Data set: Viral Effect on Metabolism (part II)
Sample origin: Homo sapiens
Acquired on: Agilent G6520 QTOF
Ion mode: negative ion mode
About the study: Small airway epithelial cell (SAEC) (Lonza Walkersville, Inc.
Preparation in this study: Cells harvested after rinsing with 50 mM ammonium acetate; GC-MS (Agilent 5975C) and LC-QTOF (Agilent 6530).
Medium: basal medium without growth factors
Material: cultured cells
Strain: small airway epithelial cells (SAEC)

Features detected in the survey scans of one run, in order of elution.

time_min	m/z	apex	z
6.43	327.015	1.5e3	-
6.46	180.991	2.7e3	-
6.46	116.962	2.7e3	-
6.46	136.937	1.9e3	-
6.46	344.981	1.6e3	-
6.46	504.165	1.5e3	-
6.46	132.936	1.4e3	-
6.48	285.045	3.8e3	1
6.48	388.134	1.2e3	-
6.48	233.151	1.2e3	-
6.49	234.049	1.2e3	-
6.49	287.101	1.1e3	-
6.49	269.050	1.1e3	-
6.49	539.137	1.1e3	-
6.51	325.022	3.3e3	-
6.51	248.051	2.0e3	-
6.51	276.048	1.4e3	-
6.51	432.262	1.2e3	-
6.54	271.084	3.1e3	-
6.54	341.028	1.4e3	-
6.56	253.020	2.8e3	-
6.58	351.093	1.4e3	-
6.58	316.066	1.3e3	-
6.59	268.078	1.8e3	-
6.59	287.098	1.2e3	-
6.59	392.137	1.1e3	-
6.59	277.054	1.1e3	-
6.61	263.042	2.3e3	-
6.61	181.069	1.9e3	-
6.61	220.065	1.7e3	-
6.63	164.036	2.7e3	-
6.63	173.957	1.5e3	-
6.63	116.998	1.3e3	-
6.64	230.991	3.2e3	-
6.64	261.057	2.2e3	-
6.64	255.025	1.7e3	-
6.64	117.062	1.6e3	-
6.64	365.264	1.5e3	-
6.64	447.270	1.2e3	-
6.66	138.020	1.2e3	-
6.68	275.105	1.8e3	-
6.68	183.007	1.8e3	-
6.68	430.974	1.6e3	-
6.68	125.007	1.4e3	-
6.69	202.051	3.4e3	-
6.71	269.045	1.2e3	-
6.73	135.971	1.3e3	-
6.73	244.986	1.2e3	-
6.74	307.016	1.5e3	-
6.74	115.040	1.2e3	-
6.74	388.815	1.1e3	-
6.76	263.045	1.9e3	-
6.76	344.984	1.2e3	-
6.78	274.054	3.7e3	-
6.78	263.041	2.2e3	-
6.78	202.105	1.2e3	-
6.79	265.030	1.5e3	-
6.79	158.082	1.5e3	-
6.79	276.050	1.4e3	-
6.81	230.987	3.6e3	-
6.81	269.247	1.4e3	-
6.83	74.025	2.8e3	-
6.83	347.010	1.1e3	-
6.83	388.129	1.1e3	-
6.83	365.103	1.1e3	-
6.84	140.032	1.4e3	-
6.88	262.073	1.7e3	-
6.88	391.090	1.1e3	-
6.91	345.089	2.1e3	-
6.91	275.103	1.5e3	-
6.91	311.168	1.3e3	-
6.93	223.013	1.7e3	-
6.93	194.056	1.4e3	-
6.93	480.969	1.2e3	-
6.94	117.060	1.7e3	-
6.94	331.094	1.4e3	-
6.94	344.101	1.3e3	-
6.96	375.120	1.7e3	1
6.96	325.184	1.6e3	-
6.96	344.980	1.3e3	-
6.96	194.988	1.1e3	-
6.98	168.046	2.1e3	-
6.99	435.120	1.5e3	-
7.01	348.117	1.8e3	-
7.03	359.068	2.2e3	-
7.04	190.054	1.2e3	-
7.08	144.993	1.2e3	-
7.08	202.110	1.2e3	-
7.09	274.051	1.3e3	-
7.11	205.020	2.9e3	-
7.13	487.178	1.3e3	1
7.16	129.090	1.5e3	-
7.16	373.067	1.4e3	-
7.18	358.134	3.3e3	-
7.19	359.127	1.4e3	-
7.21	449.128	1.5e3	-
7.21	666.191	1.2e3	-
7.21	243.037	1.1e3	-
7.24	315.117	2.8e3	-
7.24	319.026	2.3e3	-
7.26	359.131	1.5e3	-
7.28	513.110	1.9e3	-
7.29	665.187	3.7e3	-
7.31	207.199	1.2e3	-
7.34	394.229	1.5e3	-
7.36	384.144	2.7e3	-
7.36	499.137	1.2e3	1
7.36	279.006	1.1e3	-
7.38	331.086	3.0e3	-
7.38	681.161	1.5e3	-
7.38	129.088	1.4e3	-
7.38	487.181	1.1e3	-
7.39	291.127	2.5e3	1
7.39	243.039	1.1e3	-
7.41	498.220	1.4e3	-
7.41	894.949	1.2e3	-
7.43	389.036	1.3e3	-
7.44	455.181	1.5e3	-
7.46	117.058	2.0e3	-
7.48	211.069	2.5e3	-
7.49	426.155	1.2e3	-
7.51	498.215	1.2e3	-
7.53	124.995	3.0e3	-
7.54	430.973	1.5e3	-
7.56	205.048	1.6e3	-
7.56	439.185	1.2e3	-
7.56	394.227	1.1e3	-
7.59	336.097	1.3e3	-
7.59	498.222	1.3e3	-
7.64	235.180	1.4e3	-
7.66	205.019	2.5e3	-
7.66	435.117	1.4e3	-
7.66	84.046	1.1e3	-
7.68	242.075	2.2e3	-
7.69	344.980	1.4e3	-
7.69	287.102	1.2e3	-
7.71	519.118	2.0e3	1
7.71	138.019	1.1e3	-
7.73	220.065	1.5e3	-
7.73	253.019	1.2e3	-
7.74	121.030	3.0e3	-
7.74	373.064	2.0e3	-
7.74	375.116	1.8e3	-
7.74	223.014	1.6e3	-
7.76	263.034	2.2e3	-
7.76	144.995	1.6e3	-
7.76	513.110	1.3e3	-
7.76	269.247	1.2e3	-
7.79	233.046	2.0e3	-
7.79	833.238	1.6e3	-
7.81	190.054	1.2e3	-
7.81	687.170	1.1e3	-
7.83	330.980	2.6e3	-
7.83	235.181	1.5e3	-
7.83	817.265	1.4e3	1
7.86	503.145	2.9e3	-
7.86	375.120	2.0e3	-
7.86	359.133	1.4e3	-
7.86	723.144	1.2e3	-
7.88	331.085	2.4e3	-
7.89	555.094	2.1e3	1
7.89	394.975	1.7e3	-
7.89	344.098	1.2e3	-
7.89	894.943	1.2e3	-
7.91	330.979	2.0e3	-
7.91	244.985	1.2e3	-
7.91	275.105	1.1e3	-
7.93	707.172	1.5e3	-
7.93	207.200	1.1e3	-
7.94	336.095	1.2e3	-
8.01	180.991	2.6e3	-
8.01	389.038	2.0e3	-
8.01	388.131	1.3e3	-
8.01	613.054	1.1e3	-
8.03	280.981	2.4e3	-
8.03	180.994	2.0e3	-
8.04	218.994	3.3e3	-
8.04	444.993	2.6e3	-
8.06	444.995	2.6e3	-
8.09	446.999	1.8e3	-
8.09	287.100	1.6e3	-
8.11	233.003	1.1e3	-
8.13	380.977	1.7e3	-
8.14	194.988	1.5e3	-
8.16	323.099	1.4e3	-
8.18	309.079	3.9e3	-
8.18	216.068	2.6e3	-
8.18	194.058	1.2e3	-
8.18	146.175	1.2e3	-
8.28	504.959	1.7e3	-
8.29	336.908	1.3e3	-
8.31	202.052	2.8e3	-
8.31	288.986	1.3e3	-
8.31	844.943	1.1e3	-
8.33	271.084	2.1e3	-
8.33	189.041	1.8e3	-
8.33	502.961	1.6e3	-
8.34	221.010	2.5e3	-
8.34	334.910	1.1e3	-
8.36	597.079	2.7e3	-
